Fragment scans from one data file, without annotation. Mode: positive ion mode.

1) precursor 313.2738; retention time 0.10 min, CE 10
91.054|0.025
149.023|0.028
230.890|0.014
230.916|0.007
248.900|0.039
266.910|0.006
294.850|0.010
295.227|0.018
313.274|1.000

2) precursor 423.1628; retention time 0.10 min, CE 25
365.157|0.007
423.163|1.000

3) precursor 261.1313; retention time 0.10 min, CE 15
237.909|0.014
261.131|1.000

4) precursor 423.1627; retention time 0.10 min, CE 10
423.163|1.000

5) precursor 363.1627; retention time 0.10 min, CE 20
305.157|0.008
363.163|1.000

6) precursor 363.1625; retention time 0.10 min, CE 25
232.928|0.008
305.156|0.063
363.162|1.000

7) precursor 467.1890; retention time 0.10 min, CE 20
467.189|1.000

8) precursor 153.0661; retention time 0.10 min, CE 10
142.978|0.007
153.066|1.000

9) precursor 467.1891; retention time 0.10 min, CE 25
178.228|0.013
467.189|1.000

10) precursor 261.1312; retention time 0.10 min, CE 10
237.909|0.014
261.131|1.000

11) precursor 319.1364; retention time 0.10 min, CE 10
258.944|0.009
319.136|1.000

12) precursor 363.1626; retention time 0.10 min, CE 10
363.107|0.093
363.162|1.000

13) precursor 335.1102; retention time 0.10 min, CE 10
149.023|0.018
232.928|0.005
274.950|0.035
292.927|0.010
292.960|0.009
306.916|0.017
335.110|1.000

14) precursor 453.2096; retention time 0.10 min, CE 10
452.219|0.035
453.209|1.000

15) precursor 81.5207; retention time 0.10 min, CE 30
53.039|0.070
54.034|0.036
56.965|1.000
60.958|0.030
63.942|0.033
67.042|0.032
79.054|0.049

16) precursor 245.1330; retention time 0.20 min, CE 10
87.893|0.014
98.000|0.013
181.098|0.015
209.055|0.012
216.978|0.015
220.906|0.017
221.932|0.013
226.876|0.017
227.182|0.027
245.133|1.000

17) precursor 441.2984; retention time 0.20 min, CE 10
68.011|0.021
92.009|0.021
178.227|0.031
274.227|0.022
295.142|0.021
346.380|0.021
383.423|0.021
422.939|0.025
435.150|0.021
441.298|1.000

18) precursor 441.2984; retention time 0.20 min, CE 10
93.944|0.014
155.937|0.013
169.037|0.013
178.227|0.023
238.280|0.013
240.843|0.014
364.960|0.015
397.031|0.013
425.507|0.013
441.298|1.000

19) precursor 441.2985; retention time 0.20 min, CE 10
96.916|0.013
178.227|0.022
228.135|0.013
247.869|0.014
296.332|0.013
374.735|0.016
441.298|1.000

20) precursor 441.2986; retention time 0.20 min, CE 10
108.941|0.017
122.020|0.016
170.843|0.016
195.056|0.017
212.141|0.017
288.135|0.017
314.978|0.018
344.205|0.018
392.435|0.017
441.298|1.000

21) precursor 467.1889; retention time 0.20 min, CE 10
467.189|1.000

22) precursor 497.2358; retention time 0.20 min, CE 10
496.245|0.020
497.236|1.000

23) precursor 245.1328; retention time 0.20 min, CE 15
117.085|0.025
181.097|0.022
216.890|0.016
220.906|0.036
227.122|0.060
227.144|0.020
227.183|0.021
234.899|0.032
238.917|0.016
245.133|1.000

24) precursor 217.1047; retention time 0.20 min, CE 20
74.097|0.006
194.944|0.005
217.105|1.000

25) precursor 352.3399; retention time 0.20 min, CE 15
50.014|0.053
71.893|0.049
75.026|0.061
93.037|0.088
103.919|0.036
147.120|0.054
272.048|0.055
311.314|0.083
329.324|1.000
352.340|0.688

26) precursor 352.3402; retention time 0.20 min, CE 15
93.037|0.148
121.090|0.041
133.104|0.049
145.105|0.054
161.136|0.050
187.167|0.047
232.931|0.044
236.741|0.041
329.324|1.000
352.340|0.566

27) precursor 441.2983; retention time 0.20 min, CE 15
87.867|0.019
192.122|0.019
214.128|0.015
250.108|0.018
295.956|0.018
314.667|0.016
341.119|0.012
343.212|0.019
390.351|0.016
441.298|1.000

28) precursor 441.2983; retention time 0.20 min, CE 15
115.124|0.014
138.037|0.012
140.966|0.013
145.177|0.015
365.724|0.016
399.018|0.016
441.298|1.000

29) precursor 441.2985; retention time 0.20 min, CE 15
50.911|0.009
84.059|0.012
86.901|0.017
166.112|0.018
303.794|0.018
310.839|0.016
398.282|0.019
441.298|1.000

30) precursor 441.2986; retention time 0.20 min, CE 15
80.957|0.017
99.897|0.017
124.116|0.017
140.825|0.019
173.058|0.017
261.246|0.019
277.262|0.018
292.925|0.017
351.003|0.017
441.298|1.000

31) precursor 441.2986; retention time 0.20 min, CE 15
54.922|0.011
178.226|0.035
193.191|0.013
236.198|0.010
256.050|0.012
285.718|0.011
342.015|0.010
417.777|0.013
427.170|0.013
441.298|1.000

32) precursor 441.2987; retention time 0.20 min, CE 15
52.004|0.017
133.932|0.020
156.905|0.020
171.200|0.020
236.968|0.017
290.860|0.020
321.851|0.017
399.651|0.020
417.741|0.020
441.298|1.000

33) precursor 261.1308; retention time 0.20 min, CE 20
261.131|1.000
261.220|0.005

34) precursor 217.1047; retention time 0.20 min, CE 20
80.947|0.009
84.959|0.014
114.971|0.039
172.977|0.007
175.971|0.020
176.972|0.081
193.982|0.010
194.943|0.018
194.982|0.043
217.105|1.000

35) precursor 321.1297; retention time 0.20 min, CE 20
84.896|0.022
98.984|0.052
121.848|0.029
184.938|0.019
191.061|0.029
275.854|0.035
277.098|0.030
297.868|0.062
308.750|0.033
321.132|1.000

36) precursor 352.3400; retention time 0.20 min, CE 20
73.047|0.164
75.026|0.278
91.057|0.184
93.037|0.417
111.117|0.101
119.088|0.087
133.104|0.095
311.313|0.098
329.323|1.000
352.339|0.180

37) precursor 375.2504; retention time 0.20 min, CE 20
80.946|0.011
83.020|0.012
264.872|0.028
282.882|0.024
284.890|0.017
287.884|0.024
315.053|0.010
315.841|0.016
333.851|0.069
375.250|1.000

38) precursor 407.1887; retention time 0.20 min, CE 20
407.131|0.102
407.189|1.000

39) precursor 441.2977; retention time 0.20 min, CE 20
91.940|0.024
114.910|0.019
196.903|0.026
233.912|0.019
293.044|0.018
304.914|0.025
348.087|0.030
404.957|0.027
441.299|1.000

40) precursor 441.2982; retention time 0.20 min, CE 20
53.969|0.017
78.051|0.015
79.999|0.017
146.016|0.016
178.215|0.029
271.303|0.017
350.104|0.016
405.265|0.016
415.788|0.019
441.298|1.000

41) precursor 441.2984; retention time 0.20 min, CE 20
109.091|0.015
139.027|0.018
166.064|0.015
278.317|0.015
315.157|0.016
368.379|0.016
382.322|0.016
397.100|0.015
430.110|0.016
441.298|1.000

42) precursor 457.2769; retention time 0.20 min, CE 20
80.946|0.026
90.974|0.025
133.084|0.016
315.179|0.047
396.790|0.017
411.810|0.044
414.801|0.051
429.766|0.009
441.322|0.020
457.277|1.000

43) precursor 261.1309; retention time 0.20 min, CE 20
261.131|1.000

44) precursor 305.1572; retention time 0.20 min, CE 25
115.991|0.013
120.073|0.014
135.117|0.012
182.117|0.016
253.881|0.019
259.242|0.034
264.077|0.015
287.127|0.014
292.217|0.013
305.157|1.000

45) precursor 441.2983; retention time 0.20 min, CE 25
95.078|0.024
173.197|0.023
186.177|0.024
204.053|0.030
288.795|0.024
315.157|0.063
366.200|0.025
375.862|0.025
394.291|0.028
441.298|1.000

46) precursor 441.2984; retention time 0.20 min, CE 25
53.897|0.033
94.862|0.017
178.226|0.079
254.071|0.035
260.917|0.030
298.809|0.032
315.157|0.055
332.298|0.022
356.434|0.031
441.298|1.000

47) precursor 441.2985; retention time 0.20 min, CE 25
88.878|0.030
120.877|0.031
172.018|0.030
178.225|0.106
246.114|0.029
315.157|0.055
329.099|0.029
362.928|0.032
366.787|0.030
441.298|1.000

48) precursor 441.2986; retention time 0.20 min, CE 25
80.886|0.026
80.902|0.014
132.921|0.014
172.847|0.025
181.207|0.014
229.945|0.022
264.293|0.023
311.251|0.026
416.914|0.025
441.298|1.000

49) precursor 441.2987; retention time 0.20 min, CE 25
96.906|0.027
204.940|0.019
215.000|0.023
227.747|0.026
280.084|0.028
298.235|0.025
315.158|0.097
381.862|0.027
401.471|0.028
441.298|1.000

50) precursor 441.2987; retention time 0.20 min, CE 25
51.975|0.029
69.940|0.031
135.168|0.030
138.976|0.032
263.725|0.033
271.131|0.032
315.156|0.070
315.996|0.030
423.293|0.034
441.298|1.000

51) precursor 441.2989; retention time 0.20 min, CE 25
105.130|0.024
158.912|0.024
164.884|0.019
197.026|0.021
311.117|0.023
314.039|0.026
315.158|0.035
441.299|1.000

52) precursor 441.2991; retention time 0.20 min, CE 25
84.089|0.013
140.016|0.022
177.056|0.022
210.248|0.023
239.893|0.023
315.157|0.039
342.025|0.022
384.402|0.012
441.298|1.000

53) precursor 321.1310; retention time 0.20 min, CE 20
98.984|0.061
100.992|0.024
158.189|0.027
178.230|0.038
232.033|0.025
274.026|0.025
297.870|0.025
303.232|0.032
314.312|0.027
321.132|1.000

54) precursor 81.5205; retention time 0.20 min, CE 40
53.039|0.021
56.965|1.000
60.958|0.031
62.990|0.099
79.054|0.071

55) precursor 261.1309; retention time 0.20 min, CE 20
261.131|1.000

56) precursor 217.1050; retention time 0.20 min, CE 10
74.097|0.013
173.000|0.006
173.081|0.007
193.948|0.008
194.944|0.016
217.105|1.000

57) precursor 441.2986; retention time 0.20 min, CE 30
72.941|0.065
90.036|0.070
109.936|0.072
178.228|0.219
315.158|0.088
320.375|0.067
373.911|0.067
404.953|0.076
409.949|0.064
441.298|1.000

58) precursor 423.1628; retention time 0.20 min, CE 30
63.001|0.005
365.158|0.038
423.163|1.000

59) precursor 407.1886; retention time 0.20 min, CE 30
178.231|0.006
262.949|0.018
349.183|0.217
407.189|1.000

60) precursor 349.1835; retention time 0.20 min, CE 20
325.862|0.017
349.184|1.000

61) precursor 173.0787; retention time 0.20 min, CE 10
131.930|0.016
149.941|0.018
149.961|0.029
173.079|1.000

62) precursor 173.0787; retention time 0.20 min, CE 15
90.948|0.014
113.964|0.005
126.972|0.005
131.086|0.006
131.930|0.023
149.941|0.030
149.961|0.050
150.014|0.005
167.972|0.010
173.079|1.000

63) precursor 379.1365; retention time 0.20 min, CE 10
378.145|0.007
379.136|1.000

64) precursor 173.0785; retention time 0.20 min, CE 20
90.948|0.018
131.086|0.011
131.930|0.009
149.941|0.011
149.961|0.023
167.972|0.005
173.079|1.000

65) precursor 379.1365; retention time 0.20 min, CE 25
232.928|0.008
266.958|0.007
278.921|0.006
379.136|1.000

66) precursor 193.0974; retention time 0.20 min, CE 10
83.022|0.006
131.986|0.007
133.101|0.014
147.117|0.012
151.950|0.009
169.974|0.006
174.991|0.019
175.112|0.013
193.097|1.000

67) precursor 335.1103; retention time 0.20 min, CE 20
149.023|0.043
214.917|0.012
216.921|0.009
232.927|0.044
234.932|0.032
250.938|0.048
335.110|1.000

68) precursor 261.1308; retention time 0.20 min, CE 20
261.131|1.000

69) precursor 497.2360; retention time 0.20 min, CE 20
496.244|0.013
497.236|1.000

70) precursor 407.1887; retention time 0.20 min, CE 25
349.183|0.047
407.189|1.000

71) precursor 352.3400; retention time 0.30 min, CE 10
73.097|0.030
190.862|0.019
292.922|0.034
292.949|0.031
304.170|0.031
329.324|0.361
332.079|0.028
342.723|0.029
352.340|1.000

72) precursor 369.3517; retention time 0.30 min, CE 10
161.132|0.022
214.917|0.040
232.928|0.042
328.898|0.151
328.980|0.023
345.950|0.061
346.908|0.219
346.946|0.063
364.918|0.060
369.352|1.000

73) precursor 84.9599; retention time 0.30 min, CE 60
56.965|1.000

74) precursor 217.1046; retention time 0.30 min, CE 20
74.097|0.007
194.944|0.007
217.105|1.000

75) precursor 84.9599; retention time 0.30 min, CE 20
56.965|0.998
57.935|0.031
84.960|1.000

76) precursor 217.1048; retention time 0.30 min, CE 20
74.097|0.007
217.105|1.000

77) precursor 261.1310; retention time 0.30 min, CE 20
261.131|1.000

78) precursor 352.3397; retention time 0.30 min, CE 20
73.047|0.097
75.026|0.248
91.057|0.196
93.037|0.284
105.073|0.097
114.066|0.119
145.104|0.092
178.227|0.121
329.323|1.000
352.339|0.218

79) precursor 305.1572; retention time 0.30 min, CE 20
259.242|0.022
305.157|1.000

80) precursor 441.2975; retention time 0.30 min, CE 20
87.979|0.024
114.042|0.013
155.145|0.015
179.156|0.022
432.876|0.026
441.298|1.000

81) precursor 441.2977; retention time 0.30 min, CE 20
59.893|0.012
111.921|0.009
114.067|0.013
141.017|0.014
270.999|0.008
286.308|0.013
369.285|0.012
371.738|0.015
421.187|0.013
441.298|1.000

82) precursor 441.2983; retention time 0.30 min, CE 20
84.961|0.024
101.052|0.022
202.879|0.020
250.303|0.025
259.232|0.021
261.184|0.022
294.356|0.022
298.066|0.016
351.419|0.023
441.298|1.000

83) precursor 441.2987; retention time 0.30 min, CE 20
76.014|0.017
250.841|0.016
255.724|0.012
315.157|0.019
322.847|0.020
335.400|0.018
386.307|0.017
441.298|1.000

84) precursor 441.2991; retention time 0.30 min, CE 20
50.919|0.019
130.831|0.012
176.877|0.021
401.003|0.019
404.355|0.023
429.049|0.021
437.717|0.020
441.298|1.000

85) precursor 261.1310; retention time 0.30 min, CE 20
261.131|1.000

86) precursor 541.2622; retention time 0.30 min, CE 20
54.934|0.005
129.050|0.006
541.262|1.000

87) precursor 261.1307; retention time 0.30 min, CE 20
261.131|1.000

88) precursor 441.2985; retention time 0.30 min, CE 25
69.042|0.029
83.085|0.026
85.101|0.027
103.060|0.032
127.976|0.026
149.081|0.027
153.101|0.030
178.215|0.048
356.861|0.031
441.298|1.000

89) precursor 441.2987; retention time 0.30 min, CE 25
57.966|0.024
137.829|0.024
179.984|0.024
244.169|0.026
250.983|0.024
261.925|0.023
265.289|0.024
307.024|0.023
315.157|0.075
441.298|1.000

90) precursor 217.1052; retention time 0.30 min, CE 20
74.097|0.006
217.105|1.000

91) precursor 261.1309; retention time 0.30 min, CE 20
261.131|1.000

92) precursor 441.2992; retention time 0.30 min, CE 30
140.051|0.063
156.143|0.064
205.930|0.066
227.170|0.072
242.108|0.068
315.157|0.117
401.796|0.065
430.261|0.070
431.858|0.068
441.297|1.000

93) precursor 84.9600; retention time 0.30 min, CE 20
56.965|1.000
57.935|0.020
84.960|0.969

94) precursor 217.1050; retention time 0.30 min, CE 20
74.097|0.006
217.105|1.000

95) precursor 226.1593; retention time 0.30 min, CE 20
144.138|0.006
180.175|0.010
220.906|0.008
226.159|1.000

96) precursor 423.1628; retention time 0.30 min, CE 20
423.163|1.000

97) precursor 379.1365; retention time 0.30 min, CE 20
378.145|0.008
379.136|1.000

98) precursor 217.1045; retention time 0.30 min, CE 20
74.097|0.006
217.105|1.000

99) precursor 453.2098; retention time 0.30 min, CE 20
452.218|0.030
453.209|1.000

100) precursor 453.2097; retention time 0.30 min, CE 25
178.228|0.005
453.209|1.000

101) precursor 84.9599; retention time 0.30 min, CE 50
56.965|1.000

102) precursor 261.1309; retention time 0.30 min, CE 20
261.131|1.000

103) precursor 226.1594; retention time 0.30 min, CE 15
163.148|0.008
180.175|0.021
197.994|0.006
198.185|0.006
208.043|0.006
208.097|0.006
208.170|0.006
220.906|0.011
226.159|1.000

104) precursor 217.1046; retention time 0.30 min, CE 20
74.097|0.007
194.944|0.006
217.105|1.000

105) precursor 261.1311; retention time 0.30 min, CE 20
261.131|1.000

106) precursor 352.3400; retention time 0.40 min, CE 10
54.014|0.032
77.112|0.020
82.993|0.019
168.893|0.034
248.292|0.032
258.975|0.036
311.312|0.033
329.324|0.373
352.340|1.000

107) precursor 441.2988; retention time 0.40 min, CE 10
57.959|0.023
82.112|0.020
92.064|0.021
134.112|0.021
172.810|0.019
188.022|0.020
373.403|0.024
416.373|0.021
436.797|0.023
441.298|1.000

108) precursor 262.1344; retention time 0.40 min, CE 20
84.960|0.007
116.052|0.008
187.053|0.007
233.914|0.006
238.874|0.009
238.945|0.005
256.883|0.007
260.123|0.005
262.134|1.000

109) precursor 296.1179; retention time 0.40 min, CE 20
184.041|0.023
229.099|0.107
244.887|0.039
249.949|0.031
258.125|0.136
260.141|1.000
272.867|0.021
272.881|0.021
296.118|0.687

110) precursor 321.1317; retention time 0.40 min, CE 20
76.012|0.025
112.139|0.025
211.243|0.027
262.104|0.028
274.853|0.028
277.097|0.042
297.019|0.027
297.867|0.028
298.891|0.032
321.132|1.000

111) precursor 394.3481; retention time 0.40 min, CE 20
59.058|0.017
71.102|0.019
177.045|0.023
182.796|0.017
248.803|0.015
291.706|0.016
344.305|0.018
349.933|0.016
388.721|0.016
394.347|1.000

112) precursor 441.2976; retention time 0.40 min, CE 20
122.002|0.012
138.824|0.012
143.075|0.013
163.075|0.013
178.225|0.041
194.245|0.012
283.187|0.014
315.156|0.013
395.057|0.013
441.298|1.000

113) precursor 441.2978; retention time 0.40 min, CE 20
65.960|0.016
166.214|0.025
178.225|0.039
231.033|0.025
278.136|0.026
309.072|0.024
320.385|0.024
323.669|0.024
364.316|0.023
441.298|1.000

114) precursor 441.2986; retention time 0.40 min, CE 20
60.062|0.022
115.083|0.012
131.079|0.021
274.120|0.011
275.835|0.021
315.156|0.025
351.121|0.018
406.416|0.019
441.298|1.000

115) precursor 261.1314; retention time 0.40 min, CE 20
261.131|1.000

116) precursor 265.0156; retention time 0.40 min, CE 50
58.064|0.135
116.988|0.154
134.998|0.664
144.983|0.106
153.009|0.208
162.993|0.988
163.994|0.143
190.988|1.000
191.989|0.148
218.984|0.281

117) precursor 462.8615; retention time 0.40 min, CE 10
122.924|0.206
174.937|0.046
190.911|0.146
242.925|0.471
258.899|1.000
310.913|0.029
326.887|0.272
378.900|0.117
394.874|0.283
396.024|0.022

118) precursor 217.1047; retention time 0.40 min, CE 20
74.097|0.007
217.105|1.000

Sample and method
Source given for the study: Homo sapiens
Data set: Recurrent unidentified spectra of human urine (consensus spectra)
